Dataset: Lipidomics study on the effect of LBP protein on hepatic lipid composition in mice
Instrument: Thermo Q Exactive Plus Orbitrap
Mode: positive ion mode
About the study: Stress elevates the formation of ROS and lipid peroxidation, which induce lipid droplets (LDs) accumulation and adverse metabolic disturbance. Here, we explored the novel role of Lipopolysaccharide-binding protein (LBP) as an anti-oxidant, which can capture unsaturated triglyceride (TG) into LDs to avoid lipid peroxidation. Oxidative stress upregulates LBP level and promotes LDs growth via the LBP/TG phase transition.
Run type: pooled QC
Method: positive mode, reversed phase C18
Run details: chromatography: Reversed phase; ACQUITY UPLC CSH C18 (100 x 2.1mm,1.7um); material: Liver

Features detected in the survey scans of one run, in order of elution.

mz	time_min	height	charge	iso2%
421.2366	1.62	3.4e5	-	-
532.2822	1.64	2.5e6	1	14
1109.6602	1.64	1.6e6	1	52
555.2944	1.64	6.1e5	-	-
1101.6327	1.64	5.1e5	1	27
1091.6109	1.64	4.7e5	1	-
626.2845	1.64	4.3e5	-	-
272.2959	1.64	4.0e5	-	-
356.2806	1.67	2.0e6	1	-
1085.6597	1.67	2.0e6	1	-
1063.6753	1.67	1.2e6	1	-
1045.6301	1.67	9.1e5	1	18
554.2906	1.67	8.1e5	-	-
1069.6287	1.67	5.8e5	1	-
1027.5828	1.67	5.5e5	-	-
1067.6102	1.67	4.9e5	1	-
301.5418	1.67	4.0e5	-	-
398.3280	1.67	3.7e5	1	-
316.3222	1.69	5.1e6	1	-
516.3087	1.69	3.1e6	1	-
448.3440	1.69	1.6e6	1	-
361.2750	1.69	1.5e6	1	-
540.2490	1.69	8.0e5	1	-
1043.6123	1.69	6.4e5	1	-
1039.6769	1.69	6.0e5	-	-
384.3122	1.69	5.3e5	-	-
1035.6442	1.69	4.9e5	-	-
452.2790	1.71	2.6e6	1	-
1061.6600	1.71	1.6e6	1	-
546.2599	1.71	7.6e5	1	-
1021.6305	1.71	7.4e5	1	-
1003.5826	1.71	5.5e5	1	-
573.3058	1.71	4.6e5	-	-
354.3379	1.71	4.0e5	-	-
524.2770	1.73	3.6e6	1	-
424.3439	1.73	1.0e6	1	-
610.3127	1.73	9.2e5	1	-
604.2957	1.73	6.9e5	1	-
337.2750	1.73	4.4e5	-	-
608.2303	1.73	4.0e5	-	-
530.2905	1.75	6.6e5	1	-
608.3156	1.75	3.5e5	-	-
478.2951	1.77	6.8e6	1	6
298.2752	1.77	1.9e6	1	-
339.2909	1.77	5.7e5	1	-
584.3153	1.80	1.9e6	1	-
482.3264	1.80	1.8e6	1	-
571.3621	1.80	1.0e6	1	-
500.2772	1.80	9.1e5	1	-
508.3425	1.88	1.3e6	1	7
528.3110	1.88	8.9e5	-	-
418.3910	1.88	4.6e5	1	-
282.2804	1.91	3.3e6	1	2
300.2910	1.91	3.3e6	1	-
504.3108	1.91	1.2e6	1	-
374.3644	1.95	1.7e6	1	-
288.9232	1.95	4.1e5	-	-
330.3379	2.00	5.7e6	1	-
400.3435	2.02	1.5e6	1	-
610.3751	2.02	9.1e5	1	-
602.2793	2.02	4.9e5	-	-
596.3586	2.02	3.4e5	-	-
586.3126	2.04	2.8e6	1	-
496.4091	2.04	1.1e6	-	-
572.3734	2.04	1.1e6	1	-
301.5471	2.04	9.7e5	-	-
497.3105	2.04	7.1e5	-	-
555.3916	2.04	5.0e5	-	-
556.4445	2.04	4.1e5	-	-
580.2951	2.06	2.5e6	1	-
515.3156	2.06	2.2e6	2	-
765.9914	2.06	2.0e6	2	-
1029.6319	2.06	1.9e6	1	27
1081.6470	2.06	1.3e6	1	-
1014.1610	2.06	1.2e6	-	-
599.4420	2.06	1.2e6	1	-
762.9826	2.06	1.2e6	2	-
1010.6500	2.06	7.1e5	2	-
796.9771	2.06	6.6e5	2	-
779.5010	2.06	6.4e5	-	-
526.3073	2.06	6.2e5	2	-
716.2699	2.06	6.1e5	-	-
301.5408	2.06	5.0e5	-	-
654.2996	2.06	4.5e5	-	-
495.0238	2.06	4.1e5	-	-
342.3743	2.06	4.1e5	-	-
616.2919	2.06	4.0e5	-	-
564.3166	2.06	3.9e5	-	-
1061.6601	2.06	3.8e5	-	-
799.9853	2.06	3.7e5	2	-
533.7902	2.06	3.5e5	-	-
650.4423	2.08	2.1e6	1	-
1508.9911	2.08	1.1e6	1	-
478.3310	2.08	1.0e6	-	-
400.3799	2.08	9.4e5	1	-
1002.6618	2.08	6.7e5	2	-
1026.6661	2.08	5.9e5	2	-
1261.8278	2.08	5.6e5	-	-
581.3662	2.08	4.8e5	-	-
1044.6447	2.08	4.7e5	2	-
549.3065	2.08	4.4e5	-	-
317.2485	2.08	4.3e5	-	-
576.3341	2.08	4.2e5	-	-
648.4263	2.08	3.7e5	-	-
618.2500	2.08	3.5e5	-	-
781.9587	2.08	3.5e5	-	-
810.4848	2.08	3.5e5	-	-
788.9883	2.08	3.4e5	2	-
356.3537	2.10	2.7e6	1	-
531.2756	2.10	8.0e5	1	-
595.2592	2.10	7.0e5	-	-
522.7981	2.10	7.0e5	2	-
1055.6475	2.10	6.7e5	1	59
548.3021	2.10	6.2e5	-	-
596.2669	2.10	6.2e5	-	-
663.2466	2.10	5.9e5	-	-
1044.5876	2.10	5.8e5	-	-
674.4426	2.10	5.2e5	-	-
528.3237	2.10	4.6e5	-	-
659.2514	2.10	3.9e5	-	-
685.2079	2.10	3.3e5	-	-
302.3065	2.12	1.1e6	1	-
648.2834	2.12	5.0e5	-	-
530.3262	2.12	4.8e5	1	-
468.3919	2.12	4.5e5	-	-
1016.1719	2.12	4.2e5	-	-
540.3071	2.12	3.3e5	-	-
1039.6753	2.14	5.9e6	1	17
1017.6931	2.14	4.3e6	1	19
594.3795	2.14	2.6e6	1	-
949.6294	2.14	2.4e6	1	21
426.3596	2.14	2.3e6	1	-
971.6120	2.14	1.8e6	1	-
580.3631	2.14	1.4e6	-	-
1065.6899	2.14	9.4e5	-	-
278.2489	2.14	8.7e5	-	-
778.9987	2.14	6.6e5	-	-
1043.7075	2.14	5.2e5	1	-
512.4176	2.14	4.6e5	-	-
463.1321	2.14	4.1e5	-	-
550.4493	2.16	1.4e6	1	-
993.5931	2.16	8.8e5	1	-
436.2840	2.16	8.8e5	1	-
494.2931	2.16	7.4e5	2	-
620.3950	2.16	7.0e5	-	-
228.2331	2.16	4.3e5	-	-
528.8244	2.16	3.3e5	-	-
313.2748	2.19	1.1e6	1	-
907.5832	2.19	7.8e5	1	-
997.6282	2.19	6.9e5	1	-
606.3108	2.19	5.2e5	-	-
424.3651	2.19	3.5e5	-	-
833.2454	2.19	3.4e5	-	-
476.2770	2.21	4.0e6	1	-
560.3141	2.21	3.3e6	1	11
975.6457	2.21	8.2e5	1	-
612.3279	2.21	6.2e5	-	-
634.4108	2.21	6.0e5	-	-
616.3623	2.21	3.3e5	-	-
498.2588	2.23	9.9e5	1	-
538.2477	2.23	7.0e5	1	-
336.3273	2.23	4.7e5	-	-
1019.6082	2.23	3.7e5	-	-
242.2852	2.25	6.3e5	-	-
376.3204	2.25	3.8e5	-	-
415.3910	2.25	3.4e5	-	-
654.3354	2.27	8.0e5	1	-
933.5982	2.27	7.8e5	1	-
570.4601	2.27	4.3e5	1	-
601.3378	2.30	4.3e6	1	7
254.2490	2.30	1.6e6	1	-
352.3224	2.30	1.1e6	1	-
368.3539	2.30	9.9e5	1	-
682.3674	2.30	5.7e5	1	-
374.3044	2.30	5.0e5	1	-
959.6149	2.30	4.5e5	1	-
462.2993	2.30	3.7e5	-	-
564.2637	2.30	3.6e5	1	-
392.3151	2.30	3.5e5	-	-
583.3269	2.32	4.1e6	1	-
502.2930	2.32	3.8e6	1	4
548.3736	2.32	2.1e6	1	-
524.2751	2.32	1.1e6	1	-
341.3064	2.32	8.6e5	-	-
526.4339	2.32	5.3e5	1	-
286.3116	2.32	4.7e5	-	-
645.3026	2.32	4.5e5	1	-
623.3204	2.34	1.3e6	1	-
586.2457	2.34	4.9e5	-	-
654.4378	2.34	4.8e5	1	-
666.4377	2.36	1.5e6	1	9
526.3164	2.41	6.8e5	-	-
482.4069	2.41	3.9e5	1	-
510.3582	2.43	5.6e6	1	5
482.3630	2.43	1.4e6	1	5
679.4221	2.43	6.3e5	1	13
532.3400	2.43	5.2e5	1	-
695.3962	2.43	4.8e5	1	15
636.4273	2.43	3.4e5	1	-
438.3003	2.48	9.3e5	1	-
